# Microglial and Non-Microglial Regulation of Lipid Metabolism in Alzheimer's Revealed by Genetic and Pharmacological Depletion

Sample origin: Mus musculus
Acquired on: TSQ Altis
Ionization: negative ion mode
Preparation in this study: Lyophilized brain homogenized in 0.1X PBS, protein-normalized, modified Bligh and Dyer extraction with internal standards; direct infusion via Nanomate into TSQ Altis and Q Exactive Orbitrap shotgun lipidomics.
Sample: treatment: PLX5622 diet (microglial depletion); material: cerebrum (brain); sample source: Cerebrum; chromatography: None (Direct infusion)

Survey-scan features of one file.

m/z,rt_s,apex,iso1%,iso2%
664.2,27,1.9e4,-,-
582.0,27,1.7e4,-,-
890.5,28,5.6e4,-,-
811.5,28,3.8e4,-,-
981.6,28,3.5e4,-,-
954.4,28,3.4e4,-,-
683.6,28,3.0e4,-,-
984.6,28,2.3e4,-,-
852.9,28,2.3e4,-,-
920.1,28,2.0e4,-,-
565.2,29,6.0e4,-,-
812.3,29,4.9e4,-,-
994.6,29,4.4e4,-,-
509.3,29,3.8e4,-,-
922.6,29,3.6e4,-,-
771.1,29,3.4e4,-,-
556.3,29,3.4e4,-,-
941.2,29,3.2e4,-,-
898.6,29,3.0e4,-,-
854.7,29,3.0e4,-,-
534.3,29,2.8e4,-,-
978.9,29,2.6e4,-,-
627.0,29,2.2e4,-,-
802.3,29,2.2e4,-,-
788.6,30,9.7e4,-,-
814.3,30,4.3e4,-,-
760.4,30,4.1e4,-,-
915.4,30,4.0e4,-,-
757.4,30,3.8e4,-,-
567.3,30,3.6e4,-,-
929.3,30,3.5e4,-,-
875.4,30,3.3e4,-,-
900.0,30,3.2e4,-,-
660.4,30,3.1e4,-,-
797.8,30,3.0e4,-,-
695.3,30,2.6e4,-,-
988.9,30,2.1e4,-,-
707.7,30,1.9e4,-,-
590.3,31,3.0e4,-,-
959.3,31,3.0e4,-,-
928.2,31,2.9e4,-,-
952.8,31,2.8e4,-,-
933.3,31,2.6e4,-,-
660.9,31,2.1e4,-,-
831.5,32,4.2e4,-,-
856.6,32,3.8e4,-,-
973.5,32,3.6e4,-,-
872.1,32,3.4e4,-,-
947.4,32,3.4e4,-,-
665.0,32,3.1e4,-,-
902.6,32,3.0e4,-,-
946.5,32,2.7e4,-,-
955.7,32,2.7e4,-,-
859.8,32,2.6e4,-,-
868.7,32,2.5e4,-,-
630.3,32,2.3e4,-,-
817.9,32,2.2e4,-,-
632.6,32,1.3e4,-,-
597.4,33,3.9e4,-,-
546.3,33,3.6e4,-,-
731.5,33,3.3e4,-,-
957.4,33,2.9e4,-,-
960.7,33,2.8e4,-,-
548.3,33,2.4e4,-,-
617.0,33,1.1e4,-,-
755.5,34,6.5e4,-,-
784.4,34,4.2e4,-,-
987.4,34,3.0e4,-,-
934.6,34,2.8e4,-,-
984.3,34,2.5e4,-,-
682.6,34,2.4e4,-,-
634.8,34,1.9e4,-,-
511.9,34,1.7e4,-,-
675.4,35,3.6e4,-,-
964.7,35,3.6e4,-,-
874.8,35,3.3e4,-,-
911.3,35,3.3e4,-,-
997.2,35,2.8e4,86,-
989.2,35,2.6e4,-,-
664.3,35,2.6e4,-,-
825.7,36,5.0e4,-,-
646.3,36,3.2e4,-,-
594.4,36,2.9e4,-,-
895.1,36,2.8e4,-,-
581.4,36,2.7e4,-,-
570.2,36,2.6e4,-,-
928.6,36,2.5e4,-,-
691.2,36,2.3e4,-,-
736.3,37,3.9e4,-,-
771.5,37,3.9e4,-,-
871.6,37,2.8e4,-,-
920.5,37,2.6e4,-,-
662.2,37,1.4e4,-,-
985.5,38,3.5e4,-,-
920.8,38,3.3e4,-,-
940.7,38,3.2e4,-,-
880.4,38,3.1e4,-,-
945.6,38,3.0e4,-,-
631.1,38,2.9e4,-,-
977.9,38,2.7e4,-,-
650.0,38,2.3e4,-,-
740.7,38,2.3e4,-,-
573.5,39,3.5e4,-,-
970.8,39,2.9e4,-,-
846.3,39,2.8e4,-,-
961.1,39,2.7e4,-,-
934.1,39,2.5e4,-,-
980.5,39,2.4e4,-,-
610.9,39,1.9e4,-,-
532.6,39,1.7e4,-,-
816.5,40,4.1e4,-,-
736.5,40,3.7e4,-,-
659.2,40,3.5e4,-,-
992.7,40,3.4e4,-,-
650.4,40,3.3e4,-,-
959.0,40,2.9e4,-,-
944.2,40,2.5e4,-,-
942.4,40,2.5e4,-,-
668.5,40,2.4e4,-,-
710.6,40,2.4e4,-,-
820.0,40,1.7e4,-,-
501.3,41,4.6e4,-,-
805.0,41,4.4e4,-,-
857.3,41,4.3e4,-,-
755.8,41,4.2e4,-,-
879.5,41,4.1e4,-,-
713.3,41,3.8e4,-,-
562.2,41,3.5e4,-,-
917.9,41,3.5e4,-,-
990.3,41,3.1e4,-,-
861.9,41,3.1e4,-,-
655.4,41,2.9e4,-,-
577.3,41,2.8e4,-,-
829.9,41,2.5e4,-,-
705.6,41,2.4e4,-,-
964.1,41,2.4e4,89,-
813.6,42,5.7e4,-,-
708.4,42,5.3e4,-,-
922.3,42,3.6e4,-,-
696.6,42,3.6e4,-,-
943.5,42,3.5e4,-,-
568.3,42,3.3e4,-,-
982.8,42,3.2e4,-,-
995.4,42,3.1e4,-,-
636.4,42,2.8e4,-,-
682.5,42,2.8e4,-,-
596.8,42,2.2e4,-,-
614.0,42,1.2e4,-,-
927.4,43,4.3e4,-,-
833.0,43,3.5e4,-,-
633.4,43,2.7e4,-,-
587.7,43,2.5e4,-,-
652.6,43,2.5e4,-,-
735.8,43,2.4e4,-,-
540.2,43,2.2e4,-,-
789.5,44,6.0e4,-,-
600.4,44,4.8e4,-,-
785.2,44,4.7e4,-,-
566.4,44,4.6e4,-,-
843.7,44,3.9e4,-,-
654.4,44,3.9e4,-,-
914.5,44,3.8e4,-,-
925.1,44,3.5e4,92,-
873.4,44,3.3e4,-,-
916.9,44,3.0e4,-,-
635.5,44,2.9e4,-,-
992.0,44,2.8e4,-,-
877.4,44,2.6e4,-,-
801.9,44,2.4e4,-,-
875.1,44,1.7e4,-,-
760.3,45,4.5e4,-,-
765.9,45,3.8e4,-,-
982.3,45,3.4e4,-,-
666.7,45,3.1e4,-,-
713.6,45,3.0e4,-,-
627.4,45,1.9e4,-,-
574.0,45,1.8e4,-,-
823.6,46,4.0e4,-,-
631.3,46,3.9e4,-,-
976.4,46,3.6e4,-,-
973.8,46,3.4e4,-,-
629.4,46,3.2e4,-,-
619.9,46,3.1e4,-,-
622.5,46,2.9e4,-,-
971.9,46,2.4e4,-,-
704.4,46,2.4e4,-,-
947.2,46,2.3e4,-,-
933.6,46,1.4e4,-,-
720.5,47,7.0e4,-,-
759.7,47,4.6e4,-,-
914.8,47,4.5e4,-,-
691.5,47,3.1e4,-,-
899.5,47,2.9e4,-,-
670.4,47,2.8e4,-,-
611.9,47,2.8e4,-,-
954.4,47,2.4e4,-,-
601.0,47,2.3e4,-,-
627.2,47,2.3e4,-,-
703.8,47,2.1e4,-,-
584.2,47,1.6e4,-,-
